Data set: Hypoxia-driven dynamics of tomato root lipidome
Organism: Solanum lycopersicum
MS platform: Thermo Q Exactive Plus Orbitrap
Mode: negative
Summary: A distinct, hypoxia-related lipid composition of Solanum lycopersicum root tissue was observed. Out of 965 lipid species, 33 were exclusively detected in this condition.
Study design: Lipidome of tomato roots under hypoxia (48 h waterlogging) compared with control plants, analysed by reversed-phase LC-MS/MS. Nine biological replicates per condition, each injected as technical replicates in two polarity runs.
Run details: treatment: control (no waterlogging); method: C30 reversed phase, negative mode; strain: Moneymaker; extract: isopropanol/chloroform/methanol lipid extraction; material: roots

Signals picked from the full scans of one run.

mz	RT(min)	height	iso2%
184.8890	25.90	1.1e5	77
128.9583	25.90	1.1e5	-
165.8363	25.90	1.1e5	-
160.8916	25.90	1.0e5	-
190.8586	25.90	1.0e5	-
170.8323	25.90	9.4e4	-
156.8938	25.90	8.5e4	-
264.9344	25.90	8.2e4	-
236.0826	25.90	7.6e4	-
189.8882	25.90	7.5e4	-
342.8548	25.90	7.4e4	-
183.8971	25.90	7.2e4	-
341.8574	25.90	7.1e4	-
144.0266	25.90	6.4e4	-
251.8852	25.90	6.2e4	-
173.8681	25.90	6.0e4	-
260.9163	25.92	1.0e5	-
195.0243	25.92	9.6e4	-
192.8559	25.92	7.7e4	-
161.8930	25.92	6.2e4	-
329.9016	25.92	6.1e4	-
168.8352	25.92	5.8e4	-
241.8563	25.94	1.0e5	-
317.0058	25.94	9.4e4	-
243.8534	25.94	7.3e4	-
285.0316	25.94	6.0e4	-
280.8983	25.96	4.0e5	-
243.9529	25.96	8.1e4	-
234.9236	25.96	7.5e4	-
113.0234	25.99	2.1e5	-
913.7140	26.01	1.5e5	23
319.8727	26.01	1.1e5	-
146.9222	26.01	1.1e5	-
112.9457	26.04	2.0e5	-
112.9804	26.07	2.3e5	-
135.8935	26.10	6.8e4	-
239.0596	26.10	6.0e4	-
211.8501	26.12	8.9e4	-
212.8491	26.14	2.5e5	-
214.8510	26.14	1.0e5	-
196.8782	26.14	6.0e4	-
209.8493	26.16	1.8e5	-
210.8483	26.16	1.7e5	-
206.8502	26.16	1.6e5	-
208.8481	26.16	1.3e5	-
214.8459	26.16	8.8e4	-
180.8586	26.16	5.9e4	-
334.8547	26.20	1.2e5	-
100.9245	26.20	1.2e5	-
116.9195	26.23	3.9e5	-
113.0228	26.23	2.4e5	-
927.7298	26.23	1.6e5	24
112.9804	26.25	2.1e5	-
336.8556	26.25	1.7e5	-
695.6351	26.25	1.0e5	-
112.9805	26.29	2.5e5	-
505.4264	26.29	5.8e4	-
915.7297	26.32	1.8e5	25
239.0595	26.34	5.8e4	-
332.8549	26.37	6.5e4	-
150.8884	26.37	6.0e4	-
112.9803	26.38	2.2e5	-
116.9195	26.40	3.7e5	-
112.9450	26.40	2.2e5	-
228.9937	26.40	9.6e4	-
112.9906	26.41	6.2e4	-
294.9503	26.44	4.4e5	3
280.8983	26.44	3.6e5	-
234.9235	26.44	6.7e4	-
154.9726	26.46	2.0e5	-
927.7298	26.46	1.4e5	-
146.9648	26.46	1.4e5	-
241.8563	26.46	1.2e5	-
384.9354	26.46	6.8e4	-
249.9637	26.49	2.2e5	-
112.9456	26.49	1.6e5	-
146.9224	26.49	1.1e5	-
159.8928	26.49	8.8e4	-
144.0266	26.49	8.4e4	-
183.8970	26.49	7.6e4	-
250.1447	26.49	7.6e4	-
168.8352	26.49	7.6e4	-
243.8534	26.49	7.2e4	-
129.9745	26.49	6.5e4	-
251.8852	26.49	6.4e4	-
285.0316	26.51	5.5e4	-
799.6976	26.53	2.9e5	17
170.8323	26.53	1.1e5	-
180.9722	26.55	4.1e5	-
163.8393	26.55	1.3e5	-
239.0595	26.55	1.3e5	-
293.0492	26.55	1.3e5	-
165.8363	26.55	1.2e5	-
313.0787	26.55	1.2e5	-
195.0243	26.55	1.2e5	-
264.9344	26.55	1.1e5	-
190.8585	26.55	9.6e4	-
165.0399	26.55	7.5e4	-
192.8557	26.55	6.5e4	-
172.8290	26.55	5.4e4	-
146.9224	26.59	9.5e4	-
113.0233	26.61	2.0e5	-
112.9805	26.63	1.9e5	-
683.6349	26.65	3.7e5	13
112.9445	26.65	1.7e5	-
915.7295	26.67	2.5e5	22
113.0227	26.67	2.4e5	-
112.9801	26.67	2.2e5	-
112.9459	26.71	1.9e5	-
330.8569	26.71	8.7e4	-
338.8576	26.73	6.2e4	-
929.7452	26.76	7.6e4	-
146.9220	26.76	7.3e4	-
239.0595	26.76	6.2e4	-
165.8363	26.78	6.3e4	-
280.8983	26.81	3.2e5	-
146.9648	26.81	1.2e5	-
163.8393	26.81	6.3e4	-
113.0228	26.83	2.4e5	-
941.7452	26.87	3.8e5	20
955.7609	26.87	6.2e4	-
112.9804	26.88	2.8e5	-
157.0496	26.88	7.3e4	-
929.7453	26.90	1.3e5	17
145.0859	26.90	8.4e4	-
335.8559	26.95	7.1e4	-
112.9449	26.97	2.3e5	-
336.8556	26.97	1.5e5	-
334.8546	26.97	1.1e5	-
317.0057	26.97	8.2e4	-
112.9803	26.98	2.3e5	-
955.7606	27.04	3.8e5	23
154.9725	27.06	2.5e5	-
929.7453	27.06	1.8e5	14
170.8323	27.06	1.2e5	-
146.9223	27.06	9.7e4	-
264.9344	27.06	9.4e4	-
293.0491	27.06	8.7e4	-
163.8393	27.06	8.4e4	-
168.8353	27.06	8.1e4	-
165.8363	27.06	7.9e4	-
144.0266	27.06	7.6e4	-
192.8896	27.06	6.1e4	-
170.9433	27.06	5.3e4	-
239.0595	27.09	8.5e4	-
313.0786	27.09	6.8e4	-
113.0220	27.11	1.6e5	-
943.7607	27.13	4.3e5	21
149.9357	27.16	2.2e5	-
145.0495	27.17	2.5e5	-
112.9459	27.17	2.2e5	-
116.9194	27.19	2.9e5	-
112.9806	27.19	2.1e5	-
112.9805	27.22	2.1e5	-
955.7606	27.24	3.1e5	18
113.0230	27.24	2.3e5	-
239.0594	27.24	8.1e4	-
313.0786	27.24	7.4e4	-
249.9636	27.26	2.9e5	-
195.0243	27.26	1.7e5	-
146.9223	27.26	8.4e4	-
285.0316	27.26	7.5e4	-
295.9505	27.26	6.3e4	-
243.8534	27.27	9.9e4	-
280.8983	27.29	3.6e5	-
348.8857	27.29	7.2e4	-
384.9353	27.31	2.1e5	-
160.8916	27.31	6.4e4	-
329.9015	27.31	6.1e4	-
112.9449	27.39	2.0e5	-
943.7609	27.41	3.5e5	21
113.0240	27.41	1.4e5	-
149.9357	27.46	1.9e5	-
957.7763	27.47	2.7e5	25
134.8934	27.49	4.3e5	-
113.0227	27.51	2.4e5	-
160.8915	27.55	6.5e4	-
969.7763	27.57	3.1e5	27
158.9898	27.59	9.8e4	-
112.9803	27.62	2.3e5	-
431.0867	27.62	6.2e4	-
134.8934	27.63	3.8e5	-
113.0234	27.63	2.7e5	-
214.9087	27.63	7.3e4	-
112.9443	27.65	1.4e5	-
983.7919	27.69	1.7e5	24
127.0387	27.69	7.6e4	-
154.9725	27.72	2.8e5	-
190.8585	27.72	9.5e4	-
971.7921	27.79	4.0e5	18
113.0236	27.83	1.9e5	-
112.9462	27.83	1.9e5	-
739.6976	27.89	2.7e5	15
213.9101	27.91	2.5e5	-
302.9538	27.91	5.7e4	-
116.9195	27.93	3.4e5	-
158.9898	27.96	9.2e4	-
997.8076	27.98	1.0e5	-
112.9449	28.05	2.1e5	-
112.9803	28.06	2.3e5	-
